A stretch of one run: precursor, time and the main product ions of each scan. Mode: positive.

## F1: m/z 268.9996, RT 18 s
TALL, above 50% of base peak: 268.9999 | SHORT, below 15%: 80.9479; 83.0103; 134.0188; 149.0126; 153.0411; 177.0070; 179.0793; 250.0942; 251.1002

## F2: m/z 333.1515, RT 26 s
TALL, above 50% of base peak: 333.1520 | SHORT, below 15%: 50.0520; 51.0170; 143.0323; 241.1040

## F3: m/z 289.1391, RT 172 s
TALL, above 50% of base peak: 289.1388 | MEDIUM, 15-50%: 90.9769 | SHORT, below 15%: 62.9821; 163.1475; 252.8047; 271.1288

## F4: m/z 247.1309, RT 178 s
TALL, above 50% of base peak: 247.1303 | SHORT, below 15%: 57.9751; 102.8968; 124.0866; 156.2013; 163.8014; 219.1127

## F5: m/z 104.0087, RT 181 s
TALL, above 50% of base peak: 97.0077 | MEDIUM, 15-50%: 78.9973 | SHORT, below 15%: 56.9653; 58.0657; 60.9870; 62.9296; 84.9598; 99.0032

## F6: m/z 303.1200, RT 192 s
TALL, above 50% of base peak: 285.1237; 303.1200 | MEDIUM, 15-50%: 243.1128; 257.1285; 258.1117 | SHORT, below 15%: 214.1239; 215.1184; 229.1325; 230.1172; 286.1274

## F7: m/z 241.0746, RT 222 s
TALL, above 50% of base peak: 241.0745 | MEDIUM, 15-50%: 185.0484; 203.0587 | SHORT, below 15%: 56.9654; 147.0442; 196.8124; 197.0484; 199.0753; 213.0911; 223.0634

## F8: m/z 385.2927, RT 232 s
TALL, above 50% of base peak: 385.2929 | SHORT, below 15%: 50.9932; 123.0417; 241.2216; 265.9797; 304.7081; 335.1514

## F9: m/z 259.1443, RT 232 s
TALL, above 50% of base peak: 231.1493; 259.1462 | MEDIUM, 15-50%: 122.0600 | SHORT, below 15%: 164.0708; 189.1017; 214.1232; 216.1384; 232.1330; 232.1530; 242.1168

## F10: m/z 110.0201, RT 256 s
TALL, above 50% of base peak: 87.0042 | SHORT, below 15%: 67.0547; 72.9373; 77.9990; 79.0545; 81.0700; 86.0067; 88.0044; 96.0094; 105.0034

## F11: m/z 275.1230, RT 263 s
TALL, above 50% of base peak: 275.1232 | SHORT, below 15%: 149.0054; 150.0914; 170.2072; 230.9627; 265.1395

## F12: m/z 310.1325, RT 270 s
TALL, above 50% of base peak: 287.1165; 305.1271 | MEDIUM, 15-50%: 269.1059 | SHORT, below 15%: 213.0792; 231.0901; 239.0958; 251.0950; 257.1052; 288.1204; 306.1315

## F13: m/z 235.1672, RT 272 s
TALL, above 50% of base peak: 235.1674 | SHORT, below 15%: 84.9598; 86.9526; 95.0853; 119.0851; 133.1015; 189.1634; 212.9472; 217.1586; 217.1939

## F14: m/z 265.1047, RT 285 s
TALL, above 50% of base peak: 265.1046 | SHORT, below 15%: 62.0135; 108.9819; 157.1013; 182.8205

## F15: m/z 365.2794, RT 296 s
TALL, above 50% of base peak: 126.0527; 240.2321; 262.2145; 307.2725 | MEDIUM, 15-50%: 147.9448; 178.8863; 318.9728 | SHORT, below 15%: 118.0507

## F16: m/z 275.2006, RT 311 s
TALL, above 50% of base peak: 88.0758; 275.2009 | MEDIUM, 15-50%: 57.0704; 70.0651; 91.0539; 105.0701; 106.0864; 147.1168; 256.2614

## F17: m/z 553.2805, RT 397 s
TALL, above 50% of base peak: 553.2782 | SHORT, below 15%: 50.9656; 121.8860; 134.0654; 215.8317; 364.3295; 523.2679; 544.4238

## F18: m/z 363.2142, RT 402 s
TALL, above 50% of base peak: 363.2146 | SHORT, below 15%: 90.9766; 192.8435; 218.0558; 301.9352

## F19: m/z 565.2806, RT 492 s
TALL, above 50% of base peak: 565.2806 | MEDIUM, 15-50%: 489.2635 | SHORT, below 15%: 67.0288; 111.0812; 189.8438; 271.7145; 274.9622; 310.3113; 490.2687

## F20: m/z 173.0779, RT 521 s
TALL, above 50% of base peak: 173.0792 | SHORT, below 15%: 92.9834; 100.1120; 149.9403

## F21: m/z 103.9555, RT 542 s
TALL, above 50% of base peak: 62.9295 | MEDIUM, 15-50%: 58.0656

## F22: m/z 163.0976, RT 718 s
TALL, above 50% of base peak: 113.9637 | MEDIUM, 15-50%: 72.9374; 131.9743 | SHORT, below 15%: 55.9349; 71.9296; 90.9477; 99.9481; 108.9584; 133.9535; 154.9902

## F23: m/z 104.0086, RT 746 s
TALL, above 50% of base peak: 97.0077 | MEDIUM, 15-50%: 78.9972 | SHORT, below 15%: 56.9653; 58.0656; 60.9869; 62.9295; 84.9598; 99.0033

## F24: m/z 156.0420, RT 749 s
TALL, above 50% of base peak: 72.9375; 113.9638; 156.0421 | MEDIUM, 15-50%: 90.9477; 131.9742 | SHORT, below 15%: 74.0968; 114.9652; 115.9640; 130.0629; 144.9663

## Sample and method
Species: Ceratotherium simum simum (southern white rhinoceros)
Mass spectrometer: Q Exactive
Preparation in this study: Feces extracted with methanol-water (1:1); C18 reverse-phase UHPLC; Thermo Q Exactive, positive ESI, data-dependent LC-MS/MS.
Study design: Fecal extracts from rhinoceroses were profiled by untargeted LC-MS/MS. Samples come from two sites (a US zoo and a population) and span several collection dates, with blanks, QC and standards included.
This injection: health: healthy; method: C18 reverse phase, positive ESI, Q Exactive; material: feces; extract: methanol-water (1:1); sex: female
Title: SD Zoo - Rhino fecal samples 2019
Accession: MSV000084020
